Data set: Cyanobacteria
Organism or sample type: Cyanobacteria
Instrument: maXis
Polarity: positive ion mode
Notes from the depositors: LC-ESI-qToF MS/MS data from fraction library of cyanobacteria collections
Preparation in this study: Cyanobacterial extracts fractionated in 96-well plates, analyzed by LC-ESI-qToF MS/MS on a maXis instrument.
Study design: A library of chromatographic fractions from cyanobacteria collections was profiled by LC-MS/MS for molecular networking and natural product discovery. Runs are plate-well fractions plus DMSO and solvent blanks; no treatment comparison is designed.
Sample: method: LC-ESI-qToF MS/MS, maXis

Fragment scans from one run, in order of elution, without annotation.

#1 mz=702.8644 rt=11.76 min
158.9632  48; 226.9498  100; 227.9470  12; 265.9608  18; 294.9375  23; 315.1360  9; 361.2466  9; 362.9276  30; 430.9134  69; 432.9005  15; 476.5172  10; 498.8997  22; 499.9081  11; 505.3669  10; 547.9715  9; 566.8718  10; 569.5165  10; 699.3967  13; 699.5396  14; 699.7186  16; 700.4498  10; 700.7929  13

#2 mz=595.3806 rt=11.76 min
127.0356  6; 158.9650  7; 200.1021  6; 226.2536  7; 226.9505  31; 243.1265  8; 258.8837  7; 313.1712  7; 362.9304  6; 369.2185  9; 387.9869  6; 457.7211  6; 520.5767  6; 525.2822  28; 547.2682  9; 556.3002  8; 558.5549  9; 562.3631  7; 592.6343  9; 593.3572  11; 593.5240  7; 595.3749  100

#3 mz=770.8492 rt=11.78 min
107.9636  10; 108.0795  11; 158.9671  19; 197.9770  14; 202.0582  11; 226.9496  100; 235.0676  12; 294.9422  11; 362.9278  46; 369.2039  11; 430.9085  35; 431.9193  14; 469.9332  11; 482.2133  11; 498.8991  46; 537.9074  12; 566.8835  33; 592.4708  12; 634.8747  26; 703.8481  11; 767.4359  12; 768.5296  16

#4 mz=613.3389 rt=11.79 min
104.0541  10; 123.1208  9; 129.9869  9; 151.1126  11; 177.1661  12; 215.1848  9; 233.1188  9; 251.1989  10; 255.2243  9; 267.1858  10; 279.1185  10; 283.2634  18; 285.0011  10; 315.1932  9; 419.9949  14; 443.2632  9; 456.8368  10; 461.0317  9; 610.4724  12; 610.6021  14; 611.4199  14; 613.3426  100

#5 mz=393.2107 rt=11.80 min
149.0385  4; 149.0555  4; 158.9631  7; 184.8863  4; 200.1963  4; 226.9505  4; 228.2261  7; 291.1909  5; 331.8061  4; 352.1939  4; 364.9806  4; 390.2860  5; 390.4040  6; 390.9862  5; 391.1984  6; 393.2103  100

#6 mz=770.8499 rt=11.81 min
108.0809  18; 158.9654  9; 198.2468  10; 226.9521  100; 227.9466  8; 265.9619  9; 270.9313  9; 334.2067  8; 357.2842  8; 362.9280  33; 406.9581  8; 430.9171  27; 431.9165  8; 478.1900  8; 494.9329  8; 498.9032  35; 500.9120  9; 558.4040  8; 566.8859  20; 590.4308  8; 634.8842  18; 768.5825  8

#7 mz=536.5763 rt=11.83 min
142.0617  3; 151.9710  3; 162.9427  3; 184.8866  3; 255.2895  3; 256.2603  5; 265.9674  6; 270.3097  4; 281.0520  3; 284.2961  11; 298.1641  3; 336.8040  4; 404.2132  3; 469.3451  3; 481.5172  3; 489.1593  3; 494.5277  10; 495.5335  4; 511.3299  3; 514.3722  3; 533.5617  4; 536.5767  100

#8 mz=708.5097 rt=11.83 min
125.1059  5; 226.9483  10; 363.1905  5; 383.1445  8; 384.1395  7; 430.9375  5; 439.2048  13; 440.2098  6; 441.2068  7; 495.2646  100; 496.2696  27; 497.2800  7; 551.3303  66; 552.3320  21; 553.3325  6; 607.3906  9; 608.4004  13; 663.4561  49; 664.4593  13; 665.4722  7; 705.6434  5; 708.5142  58

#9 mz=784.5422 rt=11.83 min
107.0719  9; 122.0968  100; 123.1004  30; 124.0989  7; 150.1268  6; 215.1453  6; 217.1068  10; 226.9531  30; 253.0684  6; 347.2556  5; 362.9307  12; 427.2806  5; 449.2570  6; 495.2593  6; 521.5831  6; 530.8554  6; 566.9000  7; 583.8660  5; 614.4693  7; 781.1706  5; 781.5546  8; 784.5453  8

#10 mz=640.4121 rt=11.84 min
109.1005  20; 123.1039  13; 148.0079  18; 173.0797  19; 200.9548  14; 203.0678  13; 226.9499  70; 236.9892  13; 249.2111  14; 255.2259  29; 284.2584  28; 309.2765  14; 311.2256  13; 334.9499  15; 335.2267  15; 365.2018  14; 371.1667  15; 442.9098  15; 636.6843  21; 637.4315  19; 638.6771  16; 640.4121  100

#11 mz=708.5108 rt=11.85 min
158.9646  3; 226.9584  4; 327.0804  3; 383.1369  5; 383.2211  2; 439.2023  23; 440.2078  4; 441.2034  2; 495.2659  100; 496.2695  27; 497.2698  8; 551.3275  47; 552.3321  26; 553.3343  4; 554.8677  3; 607.3916  26; 608.3895  9; 663.4521  66; 664.4550  33; 665.4590  13; 695.7165  2; 708.5095  70

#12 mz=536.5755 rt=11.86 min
137.0956  4; 158.9719  4; 221.9794  3; 226.9531  4; 254.2849  4; 265.9626  6; 283.3280  4; 284.2928  9; 286.3125  4; 316.8040  3; 321.0441  3; 348.3607  3; 355.3867  3; 401.9409  4; 485.3053  4; 487.8516  4; 493.5570  4; 494.5251  5; 507.5777  3; 517.5579  4; 534.5663  4; 536.5774  100

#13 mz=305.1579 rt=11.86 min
116.8649  3; 128.9569  5; 135.0827  4; 231.0730  3; 271.0457  4; 301.1278  4; 303.1004  5; 303.1458  10; 303.1949  4; 305.1574  100

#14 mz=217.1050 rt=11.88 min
215.1239  13; 217.1045  100

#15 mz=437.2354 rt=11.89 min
97.1031  8; 130.9894  10; 225.1865  7; 240.1908  6; 284.2891  9; 347.2941  9; 370.0723  7; 370.8653  7; 371.1570  5; 374.2611  8; 392.3944  7; 434.2855  7; 435.3027  10; 435.3708  8; 437.2351  100

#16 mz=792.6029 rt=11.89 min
110.0957  7; 125.1098  21; 128.1644  7; 130.0660  7; 130.1584  100; 131.1613  9; 132.1020  8; 136.1117  34; 158.9675  7; 226.9559  9; 299.1565  7; 403.8505  8; 463.2710  31; 463.7765  13; 464.7792  7; 466.3202  7; 592.8580  7; 685.4343  16; 686.4310  14; 709.2013  9; 727.4623  18; 789.9006  10

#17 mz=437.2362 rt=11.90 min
133.0164  71; 222.1501  49; 244.0051  61; 252.0517  67; 252.9436  49; 305.0542  51; 317.2191  59; 371.2533  75; 396.8031  51; 435.3169  100; 435.4063  55

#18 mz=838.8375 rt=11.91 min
173.1214  100; 174.1216  16; 174.1724  12; 175.1665  8; 176.1887  9; 177.1816  12; 198.0267  9; 227.0070  44; 228.0119  9; 266.0308  13; 295.0122  9; 363.0205  12; 397.8784  8; 431.0180  22; 499.0179  9; 567.0273  20; 635.0346  12; 685.5971  21; 686.6124  9; 703.0325  21; 771.7109  10; 837.3115  8

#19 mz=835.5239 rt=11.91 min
159.0036  4; 170.1961  3; 173.1209  100; 174.1259  11; 175.1735  3; 176.1883  9; 227.0089  27; 295.0126  6; 363.0213  3; 431.0147  4; 501.0340  3; 567.0339  3; 635.0245  7; 685.5996  5; 703.0321  6; 704.6345  5; 719.6355  4; 720.6458  4; 831.7935  5; 831.8116  6; 832.8029  12; 833.8093  13

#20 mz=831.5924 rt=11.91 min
156.1018  5; 164.1536  5; 165.1011  5; 173.1210  100; 215.1192  5; 223.1539  5; 227.0063  5; 266.0291  5; 267.1629  6; 288.0310  5; 355.1558  6; 417.0381  5; 597.9421  5; 685.5972  6; 686.6047  6; 699.0533  5; 719.6470  7; 720.6523  6; 827.9224  8; 828.9159  14; 829.3419  5; 829.9396  11

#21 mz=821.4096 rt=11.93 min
116.1314  7; 133.1134  7; 157.1485  9; 159.0029  15; 162.1702  16; 164.1876  10; 266.0295  8; 299.9867  8; 324.2172  7; 363.0196  9; 485.9084  8; 488.4619  8; 490.4171  9; 537.7137  8; 577.4608  7; 584.0148  9; 592.9603  8; 685.6074  100; 686.6086  45; 687.6201  33; 688.6168  11; 819.8474  21

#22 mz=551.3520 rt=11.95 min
129.9915  8; 226.9568  11; 243.9432  8; 255.2759  7; 268.8547  7; 271.1537  7; 275.1657  13; 282.3090  8; 322.3396  9; 350.9357  7; 351.2004  11; 369.1093  8; 406.4155  9; 417.2433  8; 472.8684  7; 481.2617  32; 482.2624  12; 503.2418  11; 510.7703  8; 541.5220  8; 549.3585  10; 551.3565  100

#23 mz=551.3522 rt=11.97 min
140.9652  11; 147.1010  12; 169.0085  11; 179.0686  10; 215.1331  9; 259.0746  9; 268.2972  11; 275.1656  10; 282.3173  9; 287.1497  9; 298.3215  11; 298.3524  9; 407.2148  11; 431.9161  9; 464.5337  10; 481.2615  31; 482.2581  16; 506.2739  10; 549.3398  15; 549.4636  12; 549.6129  14; 551.3534  100

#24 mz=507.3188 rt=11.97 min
133.0962  9; 158.9631  10; 184.9944  10; 232.1240  17; 256.3011  11; 271.3145  11; 304.9743  12; 353.9699  9; 371.1735  10; 380.9609  9; 437.2344  11; 438.2359  11; 438.5110  11; 441.2924  33; 442.3047  12; 454.2219  11; 492.5445  9; 504.5150  24; 504.8195  12; 505.2835  10; 505.5101  10; 507.3232  100

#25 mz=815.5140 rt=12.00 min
134.0948  7; 135.1062  5; 150.1278  100; 151.1304  23; 152.1342  5; 172.8807  5; 221.0854  6; 226.9524  19; 243.9453  11; 270.9793  11; 306.1554  7; 335.2595  6; 362.9323  8; 364.9203  5; 482.2642  5; 498.9013  7; 523.6122  9; 749.1970  5; 749.5021  5; 811.7520  8; 812.5857  5; 815.5137  42

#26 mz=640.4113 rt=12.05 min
159.9633  18; 165.0164  22; 208.1641  20; 221.1499  18; 226.9524  30; 243.9495  25; 309.2757  21; 311.2880  27; 352.9073  17; 360.2200  17; 375.1872  30; 441.9417  17; 481.2365  17; 492.5444  20; 507.1294  20; 520.5705  26; 553.3967  18; 569.3121  28; 621.4187  18; 637.3903  26; 638.6967  20; 640.4073  100

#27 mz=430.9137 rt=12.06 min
130.1577  3; 142.1350  3; 151.9707  3; 158.9621  15; 160.9669  3; 191.9147  3; 226.9520  100; 227.9528  6; 265.9687  3; 270.9018  3; 294.9372  5; 311.2932  3; 362.9235  6; 373.2164  3; 374.2629  3; 425.2008  3; 427.2364  3; 428.2931  4; 428.4677  3; 429.1765  7; 429.2355  4; 429.3175  13

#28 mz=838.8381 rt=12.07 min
90.9767  7; 158.9636  13; 173.0769  12; 216.9263  7; 226.9523  100; 227.9539  12; 230.0367  7; 265.9548  10; 294.9418  11; 313.1626  8; 362.9273  19; 430.9153  15; 498.9018  10; 566.8890  22; 634.8792  10; 702.8580  18; 703.9039  8; 770.8398  11; 771.8486  7; 772.5269  8; 774.5528  7; 807.5147  8

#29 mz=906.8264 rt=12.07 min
131.0697  10; 158.9624  28; 179.1059  9; 197.1526  10; 200.9573  10; 226.9512  100; 243.9449  9; 362.9254  31; 369.2055  9; 430.9171  28; 459.0321  10; 469.9136  9; 494.5610  24; 498.8998  11; 522.5872  22; 566.8973  17; 643.4706  10; 702.8529  9; 770.8500  18; 770.9291  12; 903.5499  39; 904.5666  18

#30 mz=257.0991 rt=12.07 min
120.9951  8; 185.0514  11; 191.0280  8; 235.0838  8; 238.1299  7; 255.1283  5; 255.2086  8; 257.0980  100

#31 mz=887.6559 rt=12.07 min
158.9603  7; 212.0936  8; 226.9520  18; 229.0730  11; 231.0853  6; 283.2679  6; 362.9321  8; 466.5365  57; 467.5414  38; 469.5556  6; 473.4839  7; 481.3155  7; 494.5874  8; 515.9116  7; 657.5053  7; 719.8644  7; 775.5301  12; 776.5276  10; 777.5371  9; 885.5569  8; 885.7110  12; 887.6545  100

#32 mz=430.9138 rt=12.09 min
122.1010  6; 125.1101  5; 129.9897  4; 143.1095  4; 158.9628  10; 159.9659  4; 177.1297  5; 190.2393  4; 223.1791  5; 226.9519  100; 227.9567  6; 265.9650  7; 294.9339  7; 303.1014  5; 311.2881  4; 320.8660  4; 362.9200  6; 428.2578  5; 428.2958  7; 429.1248  4; 429.1734  4; 429.3151  15

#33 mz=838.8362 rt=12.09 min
158.9636  15; 209.0496  8; 226.9504  100; 230.9914  11; 265.9571  9; 294.9352  12; 355.0680  8; 362.9236  19; 375.2144  8; 420.8780  9; 430.9112  24; 431.9225  8; 442.2892  8; 466.5271  11; 480.2244  8; 498.8974  18; 566.8892  33; 634.8805  28; 702.8632  18; 771.4768  9; 772.4935  11; 837.2043  10

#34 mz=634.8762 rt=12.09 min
158.9635  33; 201.0729  12; 226.9514  100; 227.9547  15; 265.9568  10; 275.8640  12; 293.8867  10; 294.9428  10; 323.1118  10; 362.9277  89; 379.2434  38; 382.2518  10; 411.1844  12; 412.1968  10; 430.9153  73; 448.3790  11; 466.5438  12; 469.1588  9; 498.8982  29; 553.3096  10; 569.3145  10; 570.3298  16

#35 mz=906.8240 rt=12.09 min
158.9616  8; 186.1196  8; 226.9539  100; 261.0705  9; 300.0566  8; 333.1413  9; 355.0767  8; 360.9915  9; 362.9252  30; 363.9333  13; 416.2769  10; 430.9168  24; 466.5372  11; 473.2413  8; 492.2399  8; 556.5054  8; 575.4961  9; 634.8802  15; 702.8630  32; 903.5638  34; 904.5620  24; 906.8313  8

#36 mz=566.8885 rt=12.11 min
158.9633  33; 158.9857  9; 177.1059  14; 226.9511  100; 227.9525  9; 265.9603  18; 283.3192  11; 294.9385  31; 357.0960  8; 362.9254  80; 363.9316  11; 401.1930  9; 430.9133  52; 443.3655  8; 520.5750  8; 522.5544  10; 529.8117  8; 563.3544  8; 564.3898  9; 564.6022  10; 564.8417  8; 565.3607  11

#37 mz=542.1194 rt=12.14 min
129.9896  18; 133.9839  14; 144.0824  15; 155.1075  19; 217.0405  15; 226.2609  21; 269.9525  14; 283.0534  17; 285.2945  15; 332.1576  14; 394.2116  14; 403.9402  16; 417.1015  17; 439.2515  17; 538.5706  25; 539.2677  15; 539.3482  15; 539.5819  43; 540.3477  29; 540.4764  16; 540.5193  15; 542.1260  100

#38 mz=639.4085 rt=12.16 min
158.9650  19; 160.9740  8; 226.9488  20; 243.9427  8; 256.3069  8; 282.3210  7; 329.2325  7; 362.9255  11; 364.9377  7; 430.9238  8; 450.2425  9; 453.1103  8; 457.0119  8; 498.9109  7; 570.3093  16; 580.3701  7; 606.8680  7; 607.3829  7; 637.4600  8; 637.5160  10; 637.5605  8; 639.4051  100

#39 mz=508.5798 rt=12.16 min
107.0743  5; 139.0692  5; 200.8636  5; 226.9494  7; 265.9624  5; 270.3160  9; 282.3318  5; 329.1675  4; 351.1329  6; 371.1535  5; 381.1932  5; 408.7937  5; 411.2358  6; 437.2475  5; 441.2952  7; 443.1926  6; 464.8696  5; 471.1038  6; 505.3052  5; 505.5256  10; 506.5570  8; 508.5804  100

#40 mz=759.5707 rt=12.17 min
147.0620  12; 150.1277  26; 151.1326  25; 222.0887  13; 226.9485  37; 227.9549  18; 326.9902  12; 368.2262  14; 388.8629  11; 401.9355  13; 488.8798  13; 503.1100  12; 522.5948  17; 535.3127  12; 587.0391  12; 712.3491  12; 755.3515  12; 755.4548  11; 756.4982  17; 757.0204  32; 757.5316  29; 759.5676  100

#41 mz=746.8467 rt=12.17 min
135.0084  11; 137.1117  13; 158.9635  11; 173.1627  13; 215.1530  14; 226.9510  18; 227.9489  21; 259.2850  11; 310.8766  11; 362.2964  11; 362.9268  15; 402.9439  11; 451.0960  12; 466.5290  16; 469.9478  11; 608.8673  13; 641.3955  13; 674.1212  11; 681.3956  11; 709.3630  12; 744.8287  15; 746.8423  100

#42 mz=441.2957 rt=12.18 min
88.9022  5; 259.0960  5; 275.1104  7; 295.7552  5; 305.1659  5; 311.1469  5; 331.1674  5; 365.2306  6; 371.1612  7; 372.2594  7; 376.2589  5; 406.2185  7; 420.8893  6; 437.2340  6; 438.2323  4; 438.4684  6; 439.1504  5; 439.1880  5; 439.2323  21; 439.3150  5; 439.5092  8; 441.2948  100

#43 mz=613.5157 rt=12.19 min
134.0182  11; 135.0108  10; 158.9639  15; 315.1937  12; 333.2051  23; 334.2057  11; 335.2182  50; 336.2259  17; 337.2470  10; 526.4601  10; 529.8172  14; 555.3215  10; 578.8656  12; 610.3214  11; 610.4894  28; 610.6749  14; 611.3001  14; 611.3462  15; 611.4320  13; 611.4903  27; 611.6411  10; 613.5118  100

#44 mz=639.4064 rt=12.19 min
129.9916  4; 158.9684  4; 167.0063  5; 185.0753  4; 226.9495  4; 231.0635  4; 284.8067  4; 359.2006  4; 363.9196  5; 364.9462  4; 399.2054  4; 430.9066  8; 492.5346  4; 569.3079  7; 569.4852  4; 570.3323  5; 585.2420  4; 603.3481  5; 636.4435  5; 636.5972  4; 637.5539  5; 639.4067  100

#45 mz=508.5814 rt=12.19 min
184.8858  6; 217.1046  5; 226.9465  6; 234.0834  7; 252.1341  5; 263.2030  6; 284.3233  5; 313.1300  7; 327.1990  6; 372.9578  5; 421.2282  9; 423.1747  7; 423.2362  6; 426.3249  5; 437.2366  9; 441.2948  10; 442.2379  5; 464.2777  5; 469.7872  5; 505.2792  5; 506.3425  6; 508.5784  100

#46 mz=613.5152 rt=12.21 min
135.0060  4; 158.9625  6; 209.0432  5; 226.9540  8; 246.1279  4; 265.9537  5; 275.1661  5; 331.1817  4; 332.1961  4; 335.2181  50; 335.3380  5; 336.2244  14; 341.1651  5; 345.2392  4; 362.2393  4; 437.1464  4; 499.9247  5; 593.4843  4; 610.4845  18; 611.4906  18; 611.9292  7; 613.5154  100

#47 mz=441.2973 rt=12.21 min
173.0788  12; 199.0989  8; 226.9403  6; 243.1179  5; 257.0656  6; 286.3065  7; 287.0883  6; 316.1633  6; 360.3064  7; 363.2704  8; 371.1648  6; 373.2805  6; 397.2868  6; 398.4301  6; 399.2468  9; 404.3072  6; 425.1789  6; 438.2300  8; 439.2427  9; 439.3253  7; 439.3629  6; 441.2966  100

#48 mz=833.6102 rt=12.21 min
158.9667  16; 226.9512  57; 239.1067  10; 264.1045  10; 267.0815  38; 336.9362  11; 355.0894  12; 362.9185  11; 375.2518  11; 465.3329  10; 475.3724  10; 523.5931  14; 549.3250  11; 566.8837  18; 634.8633  13; 702.8650  17; 719.4622  19; 720.4738  11; 829.7016  27; 830.7105  16; 831.5953  100; 833.6008  52

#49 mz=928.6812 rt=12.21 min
226.9497  23; 277.1737  11; 288.1684  13; 295.1170  18; 305.0975  31; 323.1092  40; 324.1219  17; 362.1618  14; 430.9394  14; 494.5606  31; 495.5597  17; 508.5779  13; 522.6014  17; 523.5983  12; 759.5001  12; 819.5189  13; 820.5255  13; 859.5212  18; 871.6343  16; 872.6157  13; 926.6678  26; 928.6777  100

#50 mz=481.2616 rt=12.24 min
150.0214  5; 177.0102  6; 186.0650  7; 198.2268  6; 205.1398  7; 211.0365  7; 226.9526  7; 227.9491  7; 255.1232  5; 298.3520  6; 375.1906  5; 419.2254  5; 436.2861  5; 441.2928  28; 442.2884  11; 460.9563  7; 478.2616  7; 478.5417  11; 478.7855  8; 479.2527  13; 479.5291  11; 481.2597  100

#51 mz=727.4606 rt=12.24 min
158.9662  10; 218.9208  6; 226.9514  10; 250.9601  6; 252.8880  6; 252.9820  5; 265.9618  5; 271.8947  7; 272.6993  5; 272.8966  5; 273.1728  7; 277.1078  5; 325.0680  5; 457.0081  5; 475.3036  6; 592.8061  7; 685.4373  38; 686.4382  24; 687.4351  8; 724.4211  5; 725.4033  8; 727.4603  100

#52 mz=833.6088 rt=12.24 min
158.9614  17; 221.0799  12; 222.1512  11; 226.9512  42; 249.0796  15; 267.0848  16; 362.9306  18; 423.1833  9; 430.9120  20; 498.9073  22; 566.8969  19; 566.9523  10; 633.8929  11; 634.8705  12; 645.3942  10; 702.8649  12; 719.4783  18; 720.4583  13; 771.5632  9; 829.7216  12; 831.5931  100; 833.6104  52

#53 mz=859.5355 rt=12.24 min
137.1328  12; 226.9496  53; 243.9417  13; 265.1441  11; 265.9596  15; 266.9945  10; 311.9411  12; 345.1842  10; 362.9249  26; 363.9426  11; 379.9279  13; 448.3488  11; 466.5331  33; 467.5292  11; 468.5359  11; 515.8970  10; 583.8781  10; 624.8781  11; 750.4756  10; 769.3535  10; 857.6742  13; 859.5391  100

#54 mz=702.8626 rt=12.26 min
109.1045  6; 158.9635  24; 162.9450  6; 217.0877  5; 226.9519  100; 290.0984  6; 362.9223  25; 376.2679  5; 430.9130  62; 431.9171  8; 452.2522  6; 453.2770  6; 456.4902  6; 466.5462  6; 498.9049  9; 566.8897  19; 573.3882  5; 602.8026  6; 698.6812  6; 699.4991  5; 699.6442  6; 700.4044  7

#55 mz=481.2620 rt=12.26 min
133.1009  8; 209.0382  6; 209.0724  6; 265.9555  6; 302.9873  5; 343.2281  5; 376.1829  6; 411.0475  5; 413.2281  6; 440.2076  6; 441.2915  36; 442.2950  12; 444.3512  6; 446.7668  7; 453.2855  5; 478.2326  5; 478.4905  5; 478.5317  6; 479.3572  6; 479.4139  5; 479.5343  9; 481.2628  100

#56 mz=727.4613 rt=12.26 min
129.9887  7; 188.1016  6; 206.1421  7; 217.0642  6; 226.9478  16; 227.9548  6; 266.9496  6; 296.1944  6; 299.1921  6; 317.2083  6; 321.9759  6; 339.0633  7; 414.2292  6; 465.2488  6; 499.3127  6; 515.2430  6; 592.4929  6; 685.4374  26; 686.4349  20; 712.7073  6; 725.6473  6; 727.4611  100

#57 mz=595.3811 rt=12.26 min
133.0642  10; 158.9647  21; 162.9984  10; 214.1186  10; 226.9511  12; 252.9667  11; 268.3025  10; 343.1322  14; 430.9145  19; 436.9774  10; 463.2548  10; 506.5521  10; 525.2859  28; 530.4787  11; 553.4568  15; 554.4513  10; 555.4532  20; 558.3289  10; 558.5649  14; 592.6308  13; 592.7690  11; 595.3796  100

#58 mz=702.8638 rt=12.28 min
90.9765  12; 150.1310  13; 158.9625  37; 226.9505  100; 271.0882  10; 283.1935  10; 294.9335  16; 305.8512  10; 362.9230  61; 430.9126  59; 431.9153  17; 441.2927  10; 469.9221  14; 498.8996  25; 566.8859  13; 598.8884  12; 634.8733  20; 699.4191  15; 699.4899  10; 699.5517  12; 700.4070  11; 700.5952  10

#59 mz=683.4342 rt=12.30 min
150.1279  8; 155.1042  6; 189.0788  5; 190.0900  5; 226.9501  16; 233.1488  5; 335.2193  9; 355.2423  6; 357.9218  5; 362.9153  7; 430.9121  6; 509.8599  6; 613.3402  6; 613.5059  10; 614.3298  9; 614.5237  7; 636.3129  6; 665.4814  6; 680.4545  8; 681.4026  10; 681.4542  8; 683.4283  100

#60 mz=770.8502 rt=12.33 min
156.9868  6; 158.9627  20; 185.8881  6; 186.0835  7; 189.0080  6; 226.9504  100; 255.1670  6; 261.1370  6; 336.2311  6; 362.9265  9; 363.9759  6; 430.3442  6; 430.9083  19; 469.9167  10; 498.8979  22; 551.3646  6; 566.8889  24; 634.8766  12; 635.9273  7; 701.9590  6; 702.8745  6; 767.6798  9

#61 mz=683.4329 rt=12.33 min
150.1268  14; 151.1273  11; 158.9588  7; 195.1810  6; 294.9400  6; 315.1790  7; 335.2319  7; 342.9573  6; 362.9264  6; 397.2744  6; 430.9255  6; 496.2642  7; 534.2830  6; 566.8893  6; 613.3307  16; 613.5141  7; 614.5938  5; 620.9055  6; 680.6103  9; 681.3816  10; 681.4426  5; 683.4335  100

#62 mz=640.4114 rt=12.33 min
127.9460  23; 165.0110  20; 226.9492  54; 230.9844  21; 258.1578  23; 310.3044  20; 311.2236  21; 333.9505  35; 359.2150  23; 371.1679  28; 436.9420  19; 463.2397  23; 553.1044  23; 553.2963  20; 569.3063  53; 570.3039  21; 637.4489  41; 638.4272  19; 638.5102  27; 638.6078  23; 638.6838  24; 640.4071  100

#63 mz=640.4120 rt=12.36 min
141.0528  14; 156.1081  17; 200.1147  25; 226.9550  19; 233.1138  14; 261.1303  16; 265.9684  25; 283.2666  14; 362.9354  18; 430.9152  14; 437.1896  15; 473.2113  14; 498.9081  19; 520.5829  20; 529.8279  16; 569.3224  21; 570.4277  15; 577.4461  19; 637.6530  15; 638.5267  22; 638.6088  15; 640.4076  100

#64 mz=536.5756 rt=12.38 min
122.0989  5; 128.9543  4; 158.9655  7; 180.1784  4; 184.0675  4; 216.9237  4; 226.9496  8; 265.9634  8; 282.3169  6; 284.2942  27; 306.3363  5; 377.3383  4; 401.9314  9; 460.9193  5; 492.5410  6; 518.5544  6; 520.5652  5; 533.3350  4; 534.5623  6; 534.5750  6; 534.8311  5; 536.5765  100

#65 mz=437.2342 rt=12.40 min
130.1601  5; 135.0021  6; 144.1018  5; 165.0175  5; 226.9564  7; 243.9452  5; 272.1188  5; 287.1436  7; 297.2231  6; 305.1602  6; 371.2855  7; 434.2916  5; 435.1751  6; 435.2208  4; 435.2961  8; 437.2365  100

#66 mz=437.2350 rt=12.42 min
140.1420  4; 188.9872  4; 239.1447  3; 265.9557  3; 300.9630  3; 301.2061  3; 302.2156  3; 304.1666  3; 320.8665  3; 347.1738  4; 371.1659  5; 378.2396  4; 393.2330  4; 395.3574  3; 402.7379  4; 417.2771  3; 417.3990  3; 434.2080  3; 434.2873  5; 435.2279  3; 435.2876  8; 437.2377  100
